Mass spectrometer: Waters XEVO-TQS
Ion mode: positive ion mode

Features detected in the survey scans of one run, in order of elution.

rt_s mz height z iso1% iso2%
259 799.500 9.5e6 - - -
259 609.341 8.8e6 - - -
260 334.759 1.2e7 - - -
260 144.600 1.1e7 - - -
260 268.449 1.1e7 - - -
260 750.344 1.0e7 - - -
260 710.085 9.6e6 - - -
261 460.145 1.1e7 - - -
261 570.106 9.0e6 - - -
261 570.042 9.0e6 - - -
262 832.975 9.2e6 - - -
264 123.734 8.4e6 - - -
265 833.679 9.2e6 - - -
267 269.794 1.2e7 - - -
267 334.887 8.1e6 - - -
268 305.764 9.6e6 - - -
268 306.021 9.2e6 - - -
269 610.685 9.0e6 - - -
270 334.759 9.9e6 - - -
271 460.081 1.0e7 - - -
271 459.953 9.7e6 - - -
271 306.084 9.6e6 - - -
272 459.889 9.0e6 - - -
273 709.765 1.1e7 - - -
273 178.458 1.0e7 - - -
273 751.240 1.0e7 - - -
273 833.551 8.5e6 - - -
274 609.341 8.9e6 - - -
274 325.734 8.6e6 - - -
275 799.948 9.1e6 - - -
276 799.436 1.0e7 - - -
276 577.914 9.4e6 - - -
276 489.971 8.6e6 - - -
277 570.106 9.1e6 - - -
278 570.362 9.2e6 - - -
278 306.213 9.1e6 - - -
279 799.884 9.6e6 - - -
280 334.759 1.0e7 - - -
280 761.161 9.6e6 - - -
280 460.273 9.4e6 - - -
